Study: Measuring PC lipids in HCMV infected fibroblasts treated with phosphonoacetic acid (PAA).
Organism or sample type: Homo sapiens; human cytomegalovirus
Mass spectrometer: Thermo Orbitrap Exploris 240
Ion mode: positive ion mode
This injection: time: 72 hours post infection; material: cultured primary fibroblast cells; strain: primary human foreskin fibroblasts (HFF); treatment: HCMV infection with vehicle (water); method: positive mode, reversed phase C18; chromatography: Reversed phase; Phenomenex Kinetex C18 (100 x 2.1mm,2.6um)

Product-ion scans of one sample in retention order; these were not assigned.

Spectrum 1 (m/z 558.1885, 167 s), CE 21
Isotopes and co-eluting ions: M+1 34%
59.049	999
518.138	612
249.970	588
74.070	572
238.989	547
154.845	530
155.831	519

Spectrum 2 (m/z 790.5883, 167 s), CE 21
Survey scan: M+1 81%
790.588	999
117.091	266
168.848	92
105.082	78

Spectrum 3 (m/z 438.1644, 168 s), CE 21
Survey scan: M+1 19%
203.086	999
411.380	157
428.075	149
241.770	148
129.961	148
57.989	143
277.211	142
247.830	138

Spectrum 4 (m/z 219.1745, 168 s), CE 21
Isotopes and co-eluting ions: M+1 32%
219.174	999
172.963	56
211.897	52
171.164	49
69.073	47
62.009	47
90.127	46
210.197	41

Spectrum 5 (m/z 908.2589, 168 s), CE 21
908.258	999
801.646	265
624.737	251
385.057	225
249.990	224

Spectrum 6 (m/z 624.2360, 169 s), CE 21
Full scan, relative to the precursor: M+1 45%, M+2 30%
624.237	999
221.085	414
316.188	388
558.336	387
423.137	353
422.969	346
434.937	343
162.029	339
411.504	327
77.101	292

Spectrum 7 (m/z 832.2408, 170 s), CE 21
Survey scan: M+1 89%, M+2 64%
832.241	999
355.070	595
299.062	144
221.084	129
359.028	82
239.095	71
149.045	70
728.661	70
297.992	70
814.853	66
455.190	63
477.185	63
95.946	62
713.013	61
281.051	61
228.146	61
348.666	60
171.848	59

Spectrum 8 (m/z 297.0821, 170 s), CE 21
281.052	999
297.083	529
60.082	401
186.842	391
52.006	341
150.035	319

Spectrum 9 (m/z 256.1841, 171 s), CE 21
256.184	999
194.009	160
203.086	102

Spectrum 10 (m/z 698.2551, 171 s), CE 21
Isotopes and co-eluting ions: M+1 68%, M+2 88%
698.253	999
239.095	481
221.085	401
295.103	352
202.066	286
369.122	266
129.152	177

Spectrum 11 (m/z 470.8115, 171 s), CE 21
208.115	999
65.011	911
435.115	865
441.697	853
417.115	835
99.941	821
405.761	818
299.156	816
213.970	752

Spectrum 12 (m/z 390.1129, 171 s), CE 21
306.018	999
390.114	808
292.003	692
305.017	342
291.002	202
105.070	197
282.189	140
279.848	131
358.329	126

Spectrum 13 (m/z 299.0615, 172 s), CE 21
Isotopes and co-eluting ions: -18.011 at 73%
299.061	999
281.051	443
283.048	352
129.889	340
276.931	320
213.211	314
150.882	313

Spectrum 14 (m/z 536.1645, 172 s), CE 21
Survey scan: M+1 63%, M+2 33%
202.078	999
536.166	402
299.062	282
261.938	160
203.082	150
240.737	143

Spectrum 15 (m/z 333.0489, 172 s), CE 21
333.048	999
91.054	337
291.003	256
240.269	255
305.016	228
91.018	163
264.270	159
58.907	151

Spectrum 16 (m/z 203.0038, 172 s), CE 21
203.004	999
161.096	358
188.988	267
184.169	261
86.083	180
76.019	175

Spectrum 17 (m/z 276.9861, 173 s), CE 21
202.077	999
276.986	333
235.170	254
221.118	233
203.084	145
262.970	139
194.011	127
190.106	115
252.891	111

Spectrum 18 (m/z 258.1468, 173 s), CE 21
202.078	999
196.005	188
203.083	151
239.175	142
150.178	130
107.140	130

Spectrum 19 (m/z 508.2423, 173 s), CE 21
202.078	999
203.083	183
60.954	173
487.510	150
200.233	147
409.925	133
254.017	126
69.075	122
178.044	121
61.089	119
145.082	118
446.013	117
73.999	113

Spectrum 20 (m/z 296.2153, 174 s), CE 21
296.216	999
207.186	516
202.078	380
125.107	155
203.085	132
121.877	71
50.013	60
174.184	58

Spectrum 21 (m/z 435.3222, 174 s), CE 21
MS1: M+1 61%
318.942	999
134.168	934
308.012	832
251.931	816
143.981	740
81.093	705
144.861	680
201.113	673

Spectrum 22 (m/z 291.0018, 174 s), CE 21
291.002	999
276.986	525
221.153	520
203.086	246
267.123	197
60.974	196
151.034	191
132.837	185
177.145	179
283.028	157

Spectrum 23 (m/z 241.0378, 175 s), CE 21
102.128	999
153.996	304
204.764	283
90.063	268
92.910	245
106.093	241
118.054	237

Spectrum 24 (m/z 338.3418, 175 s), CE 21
338.341	999
278.145	114
65.034	112
116.884	109
72.033	108
181.958	105
186.000	104

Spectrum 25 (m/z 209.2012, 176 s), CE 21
209.201	999
125.095	31
95.086	29
153.127	29
51.958	23
90.899	22
135.117	21

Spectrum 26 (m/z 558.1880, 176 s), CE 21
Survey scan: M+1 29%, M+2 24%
80.948	999
129.101	847
457.998	833
372.095	816
135.851	724
146.058	695
280.241	681

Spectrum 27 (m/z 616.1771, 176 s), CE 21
616.176	999
97.053	51
302.701	48
466.329	48
443.301	42

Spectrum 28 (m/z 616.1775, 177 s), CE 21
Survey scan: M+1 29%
106.065	999
117.090	995
239.966	994
550.156	899
406.164	833
431.073	827
466.745	798

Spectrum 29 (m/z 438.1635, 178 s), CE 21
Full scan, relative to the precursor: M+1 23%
80.948	999
53.066	931
316.106	872
408.994	766

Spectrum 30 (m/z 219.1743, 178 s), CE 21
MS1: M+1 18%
219.174	999
203.085	233
102.049	49
154.990	48
196.908	48
177.091	48
105.946	45
69.042	41
